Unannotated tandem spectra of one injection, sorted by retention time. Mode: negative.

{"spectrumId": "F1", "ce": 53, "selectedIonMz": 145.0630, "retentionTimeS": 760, "peaks": [[54.265,50],[84.140,59],[96.167,56],[100.330,73],[127.053,97],[130.121,56],[138.231,62],[145.063,100]]}

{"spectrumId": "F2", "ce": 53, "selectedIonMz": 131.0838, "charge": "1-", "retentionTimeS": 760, "peaks": [[55.701,17],[64.152,17],[71.014,20],[88.041,100],[115.005,37]]}

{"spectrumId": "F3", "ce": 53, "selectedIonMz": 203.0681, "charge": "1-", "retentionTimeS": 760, "peaks": [[63.659,98],[71.279,89],[128.036,99],[156.506,100]]}

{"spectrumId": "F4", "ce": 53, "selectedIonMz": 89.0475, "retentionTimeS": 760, "peaks": [[71.014,100],[87.009,64]]}

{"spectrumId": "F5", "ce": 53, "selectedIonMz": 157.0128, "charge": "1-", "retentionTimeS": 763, "peaks": [[50.176,20],[61.310,24],[68.456,23],[76.930,27],[80.805,24],[85.635,25],[89.025,100],[92.496,27],[143.955,27]]}

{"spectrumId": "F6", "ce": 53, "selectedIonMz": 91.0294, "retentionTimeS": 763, "peaks": [[52.201,16],[57.331,17],[60.739,16],[67.511,18],[91.029,100]]}

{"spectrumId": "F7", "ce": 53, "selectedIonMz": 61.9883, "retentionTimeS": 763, "peaks": [[61.988,100]]}

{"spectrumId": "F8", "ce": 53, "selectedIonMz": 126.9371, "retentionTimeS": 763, "peaks": [[52.869,26],[54.232,29],[70.300,23],[82.833,30],[82.947,100],[111.282,28]]}

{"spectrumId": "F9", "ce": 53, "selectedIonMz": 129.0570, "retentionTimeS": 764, "peaks": [[55.992,44],[69.947,60],[84.944,100],[88.921,66],[124.035,59]]}

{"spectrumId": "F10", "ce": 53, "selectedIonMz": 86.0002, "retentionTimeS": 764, "peaks": [[63.838,41],[66.124,42],[72.975,40],[74.916,41],[86.000,100]]}

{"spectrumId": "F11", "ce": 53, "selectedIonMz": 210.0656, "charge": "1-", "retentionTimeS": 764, "peaks": [[63.954,62],[92.940,64],[131.085,100],[133.062,75]]}

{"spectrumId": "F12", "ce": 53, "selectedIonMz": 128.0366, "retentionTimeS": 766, "peaks": [[54.195,39],[70.000,49],[91.976,55],[128.037,100]]}

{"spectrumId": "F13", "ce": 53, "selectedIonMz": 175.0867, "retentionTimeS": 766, "peaks": [[74.025,7],[83.026,3],[87.057,3],[91.974,2],[113.037,3],[131.047,5],[131.084,28],[132.088,100]]}

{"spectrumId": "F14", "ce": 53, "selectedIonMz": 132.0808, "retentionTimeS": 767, "peaks": [[50.793,38],[64.797,41],[67.252,41],[88.041,100]]}

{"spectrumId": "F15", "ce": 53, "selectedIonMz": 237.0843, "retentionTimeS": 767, "peaks": [[58.673,30],[59.449,24],[61.988,100],[62.432,29],[73.404,24],[87.252,28],[88.845,27],[96.691,29],[101.972,28],[112.631,26],[118.618,25],[134.333,29],[135.465,27],[150.737,31],[231.136,33]]}

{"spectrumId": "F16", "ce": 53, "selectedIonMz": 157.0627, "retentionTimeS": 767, "peaks": [[53.038,31],[69.926,32],[89.025,100],[94.973,41],[157.063,42]]}

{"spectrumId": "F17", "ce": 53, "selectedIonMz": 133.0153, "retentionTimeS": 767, "peaks": [[57.058,31],[71.014,99],[115.005,100],[133.015,63]]}

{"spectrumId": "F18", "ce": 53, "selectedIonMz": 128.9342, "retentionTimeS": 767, "peaks": [[60.060,71],[60.177,74],[60.365,70],[60.386,75],[61.520,90],[63.872,74],[65.854,100],[66.761,83],[68.972,79],[69.620,95],[71.967,79],[95.820,80],[104.390,94]]}

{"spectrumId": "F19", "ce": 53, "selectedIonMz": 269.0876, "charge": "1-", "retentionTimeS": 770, "peaks": [[70.056,50],[89.025,100],[168.183,57],[228.247,72]]}

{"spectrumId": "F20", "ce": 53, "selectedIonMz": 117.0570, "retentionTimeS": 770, "peaks": [[51.567,71],[52.540,67],[54.332,68],[54.708,72],[54.889,68],[56.034,74],[59.628,89],[62.704,86],[64.405,81],[83.972,75],[90.216,86],[101.679,83],[117.057,100]]}

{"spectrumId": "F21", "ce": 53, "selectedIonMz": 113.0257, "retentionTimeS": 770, "peaks": [[68.996,100],[85.030,17],[91.976,10],[93.012,10]]}

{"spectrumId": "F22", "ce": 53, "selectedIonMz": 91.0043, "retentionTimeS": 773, "peaks": [[77.066,83],[78.863,95],[86.978,100]]}

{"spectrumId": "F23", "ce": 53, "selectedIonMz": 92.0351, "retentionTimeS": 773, "peaks": [[92.035,100]]}

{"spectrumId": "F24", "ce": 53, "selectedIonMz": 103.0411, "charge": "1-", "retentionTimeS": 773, "peaks": [[57.034,49],[59.014,86],[73.030,32],[103.041,100]]}

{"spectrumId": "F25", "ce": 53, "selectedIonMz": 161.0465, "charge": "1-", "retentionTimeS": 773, "peaks": [[59.014,77],[68.909,34],[69.950,32],[73.030,100],[110.004,39]]}

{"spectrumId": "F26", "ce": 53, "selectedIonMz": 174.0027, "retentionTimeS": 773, "peaks": [[61.988,46],[131.084,100]]}

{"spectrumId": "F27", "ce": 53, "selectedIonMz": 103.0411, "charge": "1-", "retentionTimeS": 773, "peaks": [[72.009,50],[73.851,26],[74.025,100]]}

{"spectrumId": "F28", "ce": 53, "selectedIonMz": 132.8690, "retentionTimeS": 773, "peaks": [[50.037,7],[59.608,9],[67.515,9],[92.386,10],[92.460,9],[132.869,100]]}

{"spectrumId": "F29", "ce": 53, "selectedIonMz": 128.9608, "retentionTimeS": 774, "peaks": [[66.629,100],[77.325,94],[125.090,87]]}

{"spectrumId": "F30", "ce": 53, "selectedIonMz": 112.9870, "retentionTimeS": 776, "peaks": [[63.851,11],[64.204,12],[68.996,100],[96.868,12]]}

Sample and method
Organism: Rattus norvegicus
MS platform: Thermo Q Exactive Orbitrap
Preparation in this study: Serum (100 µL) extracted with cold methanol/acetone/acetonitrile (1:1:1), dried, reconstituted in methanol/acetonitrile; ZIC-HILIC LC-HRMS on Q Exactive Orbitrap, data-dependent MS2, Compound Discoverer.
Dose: 15 mg/kg/day
Health: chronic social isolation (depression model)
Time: 3 weeks treatment
Material: serum
Treatment: fluoxetine
Data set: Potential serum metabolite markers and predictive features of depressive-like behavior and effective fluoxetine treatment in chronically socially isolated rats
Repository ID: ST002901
